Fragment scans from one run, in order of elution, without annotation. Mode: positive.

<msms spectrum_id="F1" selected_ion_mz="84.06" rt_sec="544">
<m_z>84.0449 84.0561 84.0639 84.0811</m_z>
<int>0.68 1.00 0.45 0.10</int>
</msms>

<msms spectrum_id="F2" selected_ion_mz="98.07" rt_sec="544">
<m_z>80.0501 81.0452 87.0045 98.0716</m_z>
<int>0.01 0.24 0.01 1.00</int>
</msms>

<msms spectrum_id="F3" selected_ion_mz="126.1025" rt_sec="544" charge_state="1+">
<m_z>79.0768 80.0502 81.0452 82.0655 83.0608 84.0561 84.0814 85.0399 85.0765 86.0843 96.0812 97.0762 98.0719 99.0920 109.0762 111.0553 111.0790 112.0630 126.1025</m_z>
<int>0.01 0.01 0.01 0.07 0.05 0.13 0.06 0.01 0.41 0.14 0.04 0.01 0.01 0.02 0.43 0.01 0.01 0.01 1.00</int>
</msms>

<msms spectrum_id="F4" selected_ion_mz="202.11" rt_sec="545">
<m_z>93.0449 114.9563 119.0605 120.0557 121.0634 128.9507 134.0708 161.0820 162.0895 175.0976 178.9589 179.0924 202.1086</m_z>
<int>0.01 0.02 0.02 0.08 0.02 0.02 0.02 1.00 0.02 0.02 0.02 0.12 0.16</int>
</msms>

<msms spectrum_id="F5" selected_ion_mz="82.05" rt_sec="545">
<m_z>81.0452 82.0208 82.0485 82.0530 82.0656</m_z>
<int>0.54 0.08 0.43 1.00 0.78</int>
</msms>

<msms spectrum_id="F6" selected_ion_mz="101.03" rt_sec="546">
<m_z>83.0496 84.0686 84.0811 86.0843</m_z>
<int>1.00 0.29 0.40 0.04</int>
</msms>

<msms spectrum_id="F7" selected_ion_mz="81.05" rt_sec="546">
<m_z>79.0546</m_z>
<int>1.00</int>
</msms>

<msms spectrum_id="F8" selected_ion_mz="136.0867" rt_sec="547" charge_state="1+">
<m_z>83.0608 91.0548 95.0608 96.0685 107.0605 108.0546 108.0890 108.1214 109.0763 119.0608 136.0868</m_z>
<int>0.03 0.02 0.36 0.26 0.03 0.02 0.02 0.01 0.27 0.02 1.00</int>
</msms>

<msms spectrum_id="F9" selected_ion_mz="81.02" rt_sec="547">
<m_z>79.0547 81.0175</m_z>
<int>0.15 1.00</int>
</msms>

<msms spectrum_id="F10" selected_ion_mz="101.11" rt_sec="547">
<m_z>83.0496 84.0687 84.0812 101.1076</m_z>
<int>1.00 0.31 0.45 0.81</int>
</msms>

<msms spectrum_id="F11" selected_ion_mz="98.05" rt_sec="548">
<m_z>80.0498 81.0452 83.0562 87.0045 95.9068 98.0477</m_z>
<int>0.03 0.92 0.03 0.03 0.02 1.00</int>
</msms>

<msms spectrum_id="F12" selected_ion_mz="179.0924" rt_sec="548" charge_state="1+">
<m_z>95.0607 96.0560 97.0398 110.0715 120.0555 136.0870 137.0820 138.0661 138.1024 161.0820 162.1027 179.0925</m_z>
<int>0.17 0.02 0.01 0.02 0.03 0.01 1.00 0.01 0.02 0.04 0.02 0.18</int>
</msms>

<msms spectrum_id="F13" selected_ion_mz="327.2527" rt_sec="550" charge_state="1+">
<m_z>83.0860 109.1014 127.1117 327.2526</m_z>
<int>0.02 0.35 1.00 0.14</int>
</msms>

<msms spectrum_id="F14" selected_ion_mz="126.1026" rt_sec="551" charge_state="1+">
<m_z>80.0499 82.0656 83.0607 84.0561 84.0687 84.0812 85.0399 85.0765 86.0843 96.0809 97.0762 98.0715 99.0919 109.0762 111.0555 111.0794 112.0635 126.1025</m_z>
<int>0.01 0.08 0.04 0.12 0.02 0.05 0.01 0.40 0.17 0.03 0.01 0.02 0.03 0.39 0.01 0.01 0.01 1.00</int>
</msms>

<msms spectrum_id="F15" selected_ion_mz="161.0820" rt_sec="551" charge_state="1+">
<m_z>79.0296 92.0500 93.0451 94.0403 95.0609 96.0448 105.0707 107.0607 108.0560 111.0555 114.9564 116.0531 117.0700 119.0602 119.1285 120.0557 121.0637 132.0556 133.0644 134.0713 144.0560 161.0823</m_z>
<int>0.25 0.02 0.34 0.02 0.08 0.09 0.01 0.03 0.03 0.02 0.02 0.02 0.05 0.09 0.01 0.85 0.21 0.02 0.03 0.22 0.03 1.00</int>
</msms>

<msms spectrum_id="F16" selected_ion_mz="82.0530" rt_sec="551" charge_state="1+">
<m_z>81.0453 82.0486 82.0531 82.0657</m_z>
<int>0.51 0.48 1.00 0.71</int>
</msms>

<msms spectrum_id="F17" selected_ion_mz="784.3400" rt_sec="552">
<m_z>121.1029 164.2055 200.2357 345.0855 346.0947 347.1023 348.1098 360.0978 361.1064 362.1148 454.1389 482.1702 483.1784 511.1723 512.1795 543.6075 639.2884 642.2987 674.2834 754.5700 773.3132</m_z>
<int>0.03 0.03 0.03 0.27 0.19 1.00 0.27 0.05 0.07 0.03 0.19 0.15 0.05 0.25 0.07 0.03 0.13 0.04 0.08 0.04 0.04</int>
</msms>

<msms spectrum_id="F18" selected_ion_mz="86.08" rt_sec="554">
<m_z>85.0764 86.0372 86.0435 86.0605 86.0797 86.0844 86.0966</m_z>
<int>0.26 0.16 0.68 0.47 0.76 1.00 0.19</int>
</msms>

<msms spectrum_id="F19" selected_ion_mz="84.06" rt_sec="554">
<m_z>84.0449 84.0561 84.0639 84.0812</m_z>
<int>0.57 1.00 0.37 0.12</int>
</msms>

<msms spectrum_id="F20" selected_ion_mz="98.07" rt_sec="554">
<m_z>75.9905 80.0502 81.0452 87.0044 98.0717</m_z>
<int>0.01 0.01 0.27 0.01 1.00</int>
</msms>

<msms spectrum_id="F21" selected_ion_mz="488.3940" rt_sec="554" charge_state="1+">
<m_z>109.1014 127.1118 201.1483 327.2524</m_z>
<int>0.18 1.00 0.01 1.00</int>
</msms>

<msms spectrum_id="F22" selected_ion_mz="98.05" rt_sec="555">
<m_z>76.9075 80.0501 80.9414 81.0452 83.0564 85.1117 98.0478</m_z>
<int>0.02 0.02 0.02 0.71 0.03 0.02 1.00</int>
</msms>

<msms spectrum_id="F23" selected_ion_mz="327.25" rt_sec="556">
<m_z>98.9845 109.1015 127.1118 281.2854 327.2518</m_z>
<int>0.11 0.38 1.00 0.03 0.14</int>
</msms>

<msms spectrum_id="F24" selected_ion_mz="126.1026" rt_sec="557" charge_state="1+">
<m_z>81.0453 82.0656 83.0609 84.0561 84.0812 85.0401 85.0765 86.0843 96.0812 97.0763 98.0716 99.0920 109.0763 111.0793 112.0635 126.1026</m_z>
<int>0.01 0.07 0.05 0.14 0.05 0.03 0.45 0.18 0.03 0.02 0.02 0.03 0.43 0.01 0.01 1.00</int>
</msms>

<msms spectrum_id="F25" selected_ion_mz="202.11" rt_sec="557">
<m_z>79.0295 93.0450 114.9565 119.0600 120.0558 121.0632 128.9509 128.9593 134.0713 161.0820 162.0895 169.9774 175.0973 179.0925 202.1088</m_z>
<int>0.01 0.02 0.02 0.02 0.08 0.02 0.02 0.01 0.02 1.00 0.01 0.02 0.02 0.11 0.13</int>
</msms>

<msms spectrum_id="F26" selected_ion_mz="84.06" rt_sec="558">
<m_z>83.0608 84.0449 84.0561 84.0639 84.0812</m_z>
<int>0.01 0.49 1.00 0.37 0.10</int>
</msms>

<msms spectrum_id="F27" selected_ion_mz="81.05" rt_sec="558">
<m_z>79.0547</m_z>
<int>1.00</int>
</msms>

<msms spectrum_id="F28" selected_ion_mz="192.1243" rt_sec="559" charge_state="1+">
<m_z>108.0555 109.0760 110.0716 111.0793 112.0871 124.0870 125.0816 133.0757 134.0708 149.0817 150.0775 150.1024 151.0977 152.1057 164.1582 175.0977 192.1240</m_z>
<int>0.03 0.23 0.29 0.13 0.15 0.03 0.06 0.16 0.04 0.17 0.04 0.17 0.35 0.07 0.03 0.23 1.00</int>
</msms>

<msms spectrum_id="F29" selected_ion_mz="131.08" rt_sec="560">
<m_z>85.0765 88.0047 89.9406 97.0098 98.0478 107.9512 115.9646 125.0077</m_z>
<int>1.00 0.65 0.06 0.33 0.24 0.05 0.20 0.04</int>
</msms>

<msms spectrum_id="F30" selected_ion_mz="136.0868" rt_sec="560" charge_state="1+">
<m_z>82.0657 83.0608 89.0351 89.0599 93.0451 95.0608 96.0686 107.0604 109.0763 119.0604 136.0868</m_z>
<int>0.01 0.02 0.01 0.01 0.02 0.41 0.21 0.02 0.24 0.06 1.00</int>
</msms>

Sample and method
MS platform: Q Exactive
Study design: A mixture of 137 standard compounds at equimolar concentration was serially diluted tenfold from 10 uM to 100 pM to build a calibration curve. Each dilution series was injected three times on different days under identical conditions.
Sample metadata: method: Q Exactive; dose: 10 uM; material: mixture of 137 standard compounds; run type: standard
Data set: 137 Standarts QE No Background
Tags: Calibration Curve, 137 Standards
Accession: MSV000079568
